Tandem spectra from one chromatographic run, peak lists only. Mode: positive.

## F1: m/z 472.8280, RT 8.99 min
mass_to_charge = [177.1132, 133.0877, 144.0762, 333.1898, 377.2139, 289.1598, 166.0889, 437.2388, 221.1358, 277.0945]
i = [100, 78, 60, 56, 53, 41, 40, 36, 35, 35]

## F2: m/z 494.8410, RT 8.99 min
mass_to_charge = [427.2090, 333.1915, 377.2186, 133.0851, 277.0963, 177.1105, 481.2607, 428.2101, 166.0929]
i = [100, 76, 62, 58, 56, 54, 52, 33, 32]

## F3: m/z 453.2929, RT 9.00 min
mass_to_charge = [453.2934, 133.0876, 144.0792, 450.2868, 450.7877, 177.1145, 451.2844, 377.2115, 333.1909, 437.2326]
i = [100, 8, 4, 4, 4, 3, 3, 3, 2, 2]

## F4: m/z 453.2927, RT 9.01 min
mass_to_charge = [453.2914, 450.7755, 450.2810, 166.0902, 437.2307, 133.0881, 177.1114, 377.2132, 333.1898, 134.0907]
i = [100, 5, 3, 3, 2, 2, 2, 2, 2, 2]

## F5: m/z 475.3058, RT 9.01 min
mass_to_charge = [475.3049, 472.2944, 473.3435, 472.7947, 421.2385, 133.0859, 333.1854, 375.2061]
i = [100, 9, 7, 6, 4, 3, 3, 2]

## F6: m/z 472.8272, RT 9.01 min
mass_to_charge = [177.1120, 144.0772, 333.1848, 289.1579, 133.0873, 377.2164, 277.0922]
i = [100, 72, 60, 53, 48, 44, 40]

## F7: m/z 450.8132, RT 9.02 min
mass_to_charge = [333.1893, 133.0864, 144.0745, 177.1118, 377.2116, 233.0685, 428.2749, 221.1363, 289.1659, 207.0544]
i = [100, 85, 70, 61, 60, 60, 53, 47, 43, 40]

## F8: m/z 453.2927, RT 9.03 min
mass_to_charge = [453.2914, 450.7865, 133.0850, 450.2780, 233.0698, 333.1879, 177.1131, 428.2682, 189.0399, 437.2371]
i = [100, 6, 5, 5, 4, 4, 4, 3, 3, 3]

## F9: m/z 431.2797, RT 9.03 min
mass_to_charge = [311.2939, 431.2792, 312.2967, 429.3200, 428.7685, 313.2959, 429.2733, 428.2666]
i = [100, 53, 23, 12, 4, 4, 3, 3]

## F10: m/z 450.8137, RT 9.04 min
mass_to_charge = [369.2953, 377.2130, 166.0879, 233.0716, 333.1861, 177.1076]
i = [100, 38, 32, 31, 28, 26]

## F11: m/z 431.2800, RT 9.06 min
mass_to_charge = [311.2950, 431.2784, 312.2975, 429.3188, 428.7701, 428.2791, 233.0741]
i = [100, 60, 31, 9, 7, 5, 5]

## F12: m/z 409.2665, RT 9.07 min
mass_to_charge = [406.7589, 409.2651, 407.2632]
i = [100, 79, 52]

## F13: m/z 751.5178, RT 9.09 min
mass_to_charge = [751.5173]
i = [100]

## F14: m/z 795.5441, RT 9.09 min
mass_to_charge = [795.5426, 471.2285]
i = [100, 3]

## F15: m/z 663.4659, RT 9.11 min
mass_to_charge = [663.4658]
i = [100]

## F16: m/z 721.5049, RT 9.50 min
mass_to_charge = [721.5061, 133.0874]
i = [100, 3]

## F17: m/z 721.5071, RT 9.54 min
mass_to_charge = [721.5068, 720.4442]
i = [100, 3]

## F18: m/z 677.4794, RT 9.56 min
mass_to_charge = [677.4802, 676.0891, 676.4402]
i = [100, 2, 2]

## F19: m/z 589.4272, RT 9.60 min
mass_to_charge = [589.4285]
i = [100]

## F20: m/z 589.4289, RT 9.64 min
mass_to_charge = [589.4282]
i = [100]

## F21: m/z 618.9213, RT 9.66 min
mass_to_charge = [144.0758, 221.1386, 177.1133, 378.2151]
i = [100, 87, 77, 75]

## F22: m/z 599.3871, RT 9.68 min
mass_to_charge = [599.3873, 377.2187, 133.0875, 333.1875, 144.0770, 289.1687, 131.0698]
i = [100, 6, 6, 5, 4, 4, 4]

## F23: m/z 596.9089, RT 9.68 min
mass_to_charge = [144.0739, 177.1103, 221.1415, 333.1925, 421.2422, 133.0837, 377.2141]
i = [100, 82, 55, 54, 44, 42, 42]

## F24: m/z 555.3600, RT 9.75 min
mass_to_charge = [555.3601, 376.2371, 333.1901, 144.0756, 177.1133]
i = [100, 7, 7, 6, 4]

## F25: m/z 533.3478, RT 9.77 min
mass_to_charge = [533.3472, 177.1102, 531.3880, 289.1588, 144.0747, 333.1838, 133.0852, 232.1332, 525.2888, 530.3337]
i = [100, 7, 4, 4, 3, 3, 3, 2, 2, 2]

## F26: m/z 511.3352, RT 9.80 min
mass_to_charge = [511.3339, 144.0764, 508.3370, 133.0876, 289.1646, 375.2018, 377.2119]
i = [100, 7, 6, 5, 5, 4, 4]

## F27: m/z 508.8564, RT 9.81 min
mass_to_charge = [177.1149, 333.1830, 133.0865, 144.0748, 166.1008, 377.2146]
i = [100, 65, 64, 54, 45, 34]

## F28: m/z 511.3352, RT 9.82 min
mass_to_charge = [511.3336, 133.0907, 397.2696, 144.0763, 377.2070, 166.0955, 508.8212, 188.1006, 455.3165, 398.2757]
i = [100, 10, 9, 9, 7, 7, 6, 6, 6, 5]

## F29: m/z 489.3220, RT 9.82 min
mass_to_charge = [489.3214, 177.1118, 333.1882, 487.3591, 144.0782, 166.0925]
i = [100, 10, 9, 8, 7, 4]

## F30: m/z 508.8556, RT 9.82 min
mass_to_charge = [133.0865, 377.2171, 177.1136, 333.1885, 427.3302, 421.2365]
i = [100, 65, 55, 52, 37, 35]

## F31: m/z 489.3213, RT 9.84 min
mass_to_charge = [489.3204, 133.0885, 177.1114, 333.1949, 377.2077, 144.0770, 166.0891, 487.3595, 486.8264, 421.2419]
i = [100, 5, 5, 4, 3, 3, 3, 3, 3, 2]

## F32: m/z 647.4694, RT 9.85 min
mass_to_charge = [647.4688]
i = [100]

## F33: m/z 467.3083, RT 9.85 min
mass_to_charge = [467.3075, 464.7936, 333.1922]
i = [100, 8, 6]

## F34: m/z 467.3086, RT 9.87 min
mass_to_charge = [467.3076, 221.1406, 144.0749, 377.2112, 464.7987, 177.1136]
i = [100, 5, 4, 4, 4, 3]

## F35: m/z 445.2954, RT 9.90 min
mass_to_charge = [445.2941, 442.7875, 443.3311, 144.0735]
i = [100, 13, 12, 11]

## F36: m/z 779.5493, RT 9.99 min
mass_to_charge = [779.5489]
i = [100]

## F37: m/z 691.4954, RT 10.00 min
mass_to_charge = [691.4946, 177.1122]
i = [100, 2]

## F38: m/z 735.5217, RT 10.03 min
mass_to_charge = [735.5208]
i = [100]

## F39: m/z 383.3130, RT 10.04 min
mass_to_charge = [383.3128, 368.3873, 338.3783, 350.3735, 324.3613, 369.3956]
i = [100, 24, 14, 7, 3, 3]

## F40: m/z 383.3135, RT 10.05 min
mass_to_charge = [383.3134, 368.3900, 338.3771, 324.3607, 350.3788]
i = [100, 36, 14, 4, 4]

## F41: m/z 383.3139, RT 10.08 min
mass_to_charge = [383.3131, 368.3872, 338.3765, 350.3776, 324.3563]
i = [100, 24, 11, 8, 3]

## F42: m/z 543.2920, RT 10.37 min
mass_to_charge = [543.2912, 423.3380, 541.3917]
i = [100, 5, 5]

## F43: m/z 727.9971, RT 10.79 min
mass_to_charge = [177.1153, 133.0863, 221.1350, 421.2432, 144.0774, 166.0894]
i = [100, 63, 38, 32, 29, 28]

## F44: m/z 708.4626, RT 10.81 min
mass_to_charge = [708.4601, 166.0881, 177.1155]
i = [100, 5, 4]

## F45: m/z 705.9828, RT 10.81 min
mass_to_charge = [166.0909, 177.1109, 188.1028, 377.2142, 133.0861, 210.1151, 421.2356]
i = [100, 71, 71, 65, 59, 57, 54]

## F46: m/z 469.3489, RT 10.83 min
mass_to_charge = [469.3478, 467.3701]
i = [100, 30]

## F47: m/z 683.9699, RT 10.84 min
mass_to_charge = [133.0880, 177.1112, 144.0784, 166.0907, 188.1035, 378.2241, 421.2405, 333.1922, 465.2658]
i = [100, 76, 73, 62, 55, 36, 32, 26, 26]

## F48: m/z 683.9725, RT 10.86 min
mass_to_charge = [144.0777, 177.1141, 166.0915]
i = [100, 90, 88]

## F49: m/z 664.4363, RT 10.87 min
mass_to_charge = [664.4353, 144.0783, 377.2088, 177.1112, 232.1261, 421.2421, 166.0884, 188.1042]
i = [100, 7, 6, 5, 5, 4, 3, 3]

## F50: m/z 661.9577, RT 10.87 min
mass_to_charge = [133.0857, 166.0909, 144.0777, 659.4705, 377.2147, 177.1105, 188.1029, 134.0926]
i = [100, 85, 81, 61, 55, 48, 42, 39]

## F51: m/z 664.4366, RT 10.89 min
mass_to_charge = [664.4376, 144.0767, 133.0867, 177.1176, 375.1992, 421.2334, 221.1420]
i = [100, 5, 3, 3, 2, 2, 2]

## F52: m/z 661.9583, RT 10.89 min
mass_to_charge = [133.0863, 659.4760, 166.0905, 177.1101, 144.0782, 221.1367, 188.1025, 377.2118, 421.2402, 210.1100]
i = [100, 74, 57, 57, 54, 54, 47, 47, 40, 34]

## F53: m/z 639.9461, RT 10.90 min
mass_to_charge = [144.0776, 177.1121, 377.2160, 133.0856, 421.2342, 166.0885, 333.1873, 210.1197, 188.1065, 463.2563]
i = [100, 82, 76, 73, 38, 34, 32, 31, 29, 25]

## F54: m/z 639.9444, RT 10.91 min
mass_to_charge = [133.0885, 144.0764, 166.0898, 177.1110, 210.1131, 333.1875, 188.1051, 479.2432]
i = [100, 76, 55, 51, 48, 46, 38, 31]

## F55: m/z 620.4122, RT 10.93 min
mass_to_charge = [620.4081, 133.0861, 177.1129, 377.2142, 144.0777, 188.1049]
i = [100, 8, 6, 6, 5, 4]

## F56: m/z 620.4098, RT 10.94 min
mass_to_charge = [620.4084, 144.0780, 177.1129, 166.0885, 133.0891, 377.2098, 421.2334, 221.1374, 378.2204]
i = [100, 7, 6, 4, 3, 3, 2, 2, 2]

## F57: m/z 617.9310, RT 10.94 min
mass_to_charge = [615.4431, 133.0874, 144.0771, 177.1127, 333.1912, 210.1149, 377.2169, 421.2468, 166.0913, 378.2191]
i = [100, 45, 44, 33, 29, 27, 24, 23, 19, 19]

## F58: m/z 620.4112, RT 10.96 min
mass_to_charge = [620.4102, 133.0856, 177.1129, 166.0904, 421.2371, 613.3314, 144.0740]
i = [100, 8, 6, 5, 4, 4, 4]

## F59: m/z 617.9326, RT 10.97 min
mass_to_charge = [177.1128, 133.0859, 166.0913, 615.4493, 144.0777, 221.1332, 188.1053, 265.1571, 333.1759]
i = [100, 81, 66, 62, 48, 45, 43, 36, 32]

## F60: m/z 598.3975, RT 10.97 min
mass_to_charge = [598.3969, 133.0865, 144.0763, 188.1018, 377.2123, 333.1860, 166.0901, 177.1113]
i = [100, 6, 5, 3, 3, 3, 3, 2]

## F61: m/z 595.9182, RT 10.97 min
mass_to_charge = [133.0861, 144.0755, 177.1134, 377.2151, 166.0915, 421.2401, 333.1852, 188.1039, 232.1248]
i = [100, 80, 58, 36, 35, 32, 28, 28, 20]

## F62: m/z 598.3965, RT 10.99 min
mass_to_charge = [598.3970, 133.0840, 177.1121, 144.0758]
i = [100, 6, 4, 3]

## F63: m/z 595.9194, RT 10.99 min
mass_to_charge = [144.0788, 177.1118, 166.0921, 188.1049, 133.0871]
i = [100, 61, 45, 39, 31]

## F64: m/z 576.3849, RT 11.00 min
mass_to_charge = [576.3812, 166.0898, 188.0981, 569.3168, 377.2129, 133.0874, 144.0798, 333.1814]
i = [100, 9, 6, 6, 6, 4, 4, 4]

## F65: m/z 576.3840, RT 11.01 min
mass_to_charge = [576.3843, 188.1040, 133.0868, 177.1142, 513.3735, 166.0883]
i = [100, 5, 5, 4, 4, 3]

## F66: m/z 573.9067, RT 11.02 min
mass_to_charge = [571.4158, 144.0759, 377.2100, 166.0849, 177.1147, 133.0904, 188.1036, 221.1369, 210.1093, 569.3173]
i = [100, 53, 37, 37, 33, 32, 31, 28, 25, 24]

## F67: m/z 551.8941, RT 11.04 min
mass_to_charge = [133.0874, 177.1111, 166.0916, 144.0768, 419.2243, 333.1922, 525.2875, 289.1635, 188.1017, 513.3816]
i = [100, 75, 55, 49, 36, 33, 29, 29, 28, 27]

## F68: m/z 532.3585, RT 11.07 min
mass_to_charge = [532.3571, 144.0765, 177.1122, 166.0910, 133.0872, 420.2208, 529.3658, 333.1924]
i = [100, 7, 6, 6, 6, 6, 6, 5]

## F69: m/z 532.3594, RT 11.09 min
mass_to_charge = [532.3595, 144.0762, 525.2964, 377.2222, 221.1383]
i = [100, 7, 6, 6, 5]

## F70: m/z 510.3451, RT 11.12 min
mass_to_charge = [510.3416, 177.1131, 133.0852, 188.1032, 166.0923]
i = [100, 6, 6, 5, 4]

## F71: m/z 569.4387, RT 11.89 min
mass_to_charge = [569.4373, 425.3200, 383.3244]
i = [100, 2, 2]

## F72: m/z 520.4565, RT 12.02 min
mass_to_charge = [171.1382, 172.1425, 173.1451]
i = [100, 20, 4]

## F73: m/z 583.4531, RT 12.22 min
mass_to_charge = [583.4549, 580.4926]
i = [100, 6]

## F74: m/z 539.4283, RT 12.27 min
mass_to_charge = [539.4277]
i = [100]

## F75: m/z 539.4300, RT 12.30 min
mass_to_charge = [539.4301]
i = [100]

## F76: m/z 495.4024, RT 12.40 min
mass_to_charge = [495.4025, 311.2924]
i = [100, 3]

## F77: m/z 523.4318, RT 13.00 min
mass_to_charge = [523.4305, 522.5919, 523.6036]
i = [100, 12, 5]

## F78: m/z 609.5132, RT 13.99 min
mass_to_charge = [609.5126, 607.5269]
i = [100, 5]

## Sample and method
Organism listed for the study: Homo sapiens
Instrument: maXis
Preparation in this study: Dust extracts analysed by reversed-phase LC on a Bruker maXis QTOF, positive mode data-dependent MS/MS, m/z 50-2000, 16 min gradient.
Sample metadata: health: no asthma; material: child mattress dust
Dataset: Mattress Dust
Tags: asthma
Accession: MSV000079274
